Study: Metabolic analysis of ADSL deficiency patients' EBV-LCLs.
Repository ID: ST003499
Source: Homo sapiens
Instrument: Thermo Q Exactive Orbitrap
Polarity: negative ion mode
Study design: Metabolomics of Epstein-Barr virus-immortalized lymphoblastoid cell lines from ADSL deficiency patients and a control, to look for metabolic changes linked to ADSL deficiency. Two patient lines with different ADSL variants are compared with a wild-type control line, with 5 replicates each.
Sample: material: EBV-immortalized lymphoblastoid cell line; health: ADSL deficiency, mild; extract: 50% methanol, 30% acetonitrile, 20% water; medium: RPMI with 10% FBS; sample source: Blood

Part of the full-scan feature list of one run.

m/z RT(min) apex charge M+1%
245.103 2.56 3.5e5 - -
201.077 2.56 3.1e5 - -
436.284 2.56 3.1e5 - -
131.071 2.56 2.8e5 - -
196.867 2.56 2.5e5 - -
132.868 2.56 2.5e5 - -
185.046 2.56 2.4e5 - -
155.035 2.56 2.4e5 - -
227.093 2.56 2.4e5 - -
241.072 2.56 2.2e5 - -
223.109 2.56 2.1e5 - -
269.103 2.56 1.9e5 - -
247.119 2.56 1.7e5 - -
199.098 2.56 1.7e5 - -
224.093 2.56 1.7e5 - -
211.061 2.56 1.7e5 - -
299.150 2.56 1.6e5 - -
197.082 2.56 1.5e5 - -
159.103 2.56 1.5e5 - -
283.155 2.56 1.4e5 - -
169.051 2.56 1.4e5 - -
183.077 2.56 1.4e5 - -
241.108 2.56 1.4e5 - -
283.119 2.56 1.4e5 - -
225.077 2.56 1.3e5 - -
229.108 2.56 1.3e5 - -
165.056 2.56 1.3e5 - -
183.066 2.56 1.2e5 - -
239.093 2.56 1.2e5 - -
217.108 2.56 1.2e5 - -
125.061 2.56 1.2e5 - -
315.145 2.56 1.1e5 - -
273.098 2.56 1.1e5 - -
313.130 2.56 1.1e5 - -
297.135 2.56 1.1e5 - -
253.109 2.56 1.1e5 - -
145.087 2.56 1.1e5 - -
238.122 2.56 1.1e5 - -
211.098 2.56 1.1e5 - -
285.135 2.56 1.0e5 - -
301.129 2.56 1.0e5 - -
255.124 2.56 1.0e5 - -
281.140 2.56 1.0e5 - -
325.130 2.56 9.9e4 - -
269.140 2.56 9.9e4 - -
300.120 2.56 9.9e4 - -
240.088 2.56 9.8e4 - -
109.030 2.56 9.7e4 - -
149.061 2.56 9.7e4 - -
255.088 2.56 9.7e4 - -
351.146 2.56 9.5e4 - -
180.067 2.56 9.4e4 - -
254.104 2.56 9.4e4 - -
267.124 2.56 9.3e4 - -
365.161 2.56 9.0e4 - -
167.071 2.56 9.0e4 - -
208.098 2.56 8.9e4 - -
309.135 2.56 8.7e4 - -
171.031 2.56 8.6e4 - -
139.077 2.56 8.6e4 - -
209.082 2.56 8.2e4 - -
311.114 2.56 8.0e4 - -
153.056 2.56 7.9e4 - -
299.114 2.56 7.8e4 - -
347.151 2.56 7.7e4 - -
285.098 2.56 7.4e4 - -
221.082 2.56 7.4e4 - -
201.113 2.56 7.2e4 - -
167.035 2.56 7.0e4 - -
223.098 2.56 7.0e4 - -
267.160 2.56 6.9e4 - -
213.113 2.56 6.7e4 - -
225.114 2.56 6.0e4 - -
258.782 2.56 5.9e4 - -
259.107 2.56 5.9e4 - -
323.150 2.56 5.8e4 - -
195.066 2.56 5.6e4 - -
251.129 2.56 5.4e4 - -
353.049 2.58 6.8e5 - -
143.071 2.58 5.8e5 - -
123.057 2.58 4.5e5 - -
117.056 2.58 4.5e5 - -
99.057 2.58 4.3e5 - -
187.061 2.58 4.2e5 - -
143.035 2.58 3.9e5 - -
156.067 2.58 3.8e5 - -
145.051 2.58 3.7e5 - -
127.040 2.58 3.5e5 - -
231.087 2.58 3.5e5 - -
125.900 2.58 3.4e5 - -
133.992 2.58 3.2e5 - -
158.082 2.58 2.8e5 - -
226.109 2.58 2.6e5 - -
233.103 2.58 2.5e5 - -
188.093 2.58 2.4e5 - -
170.082 2.58 2.4e5 - -
99.045 2.58 2.4e5 - -
177.023 2.58 2.3e5 - -
99.009 2.58 2.3e5 - -
159.066 2.58 2.2e5 - -
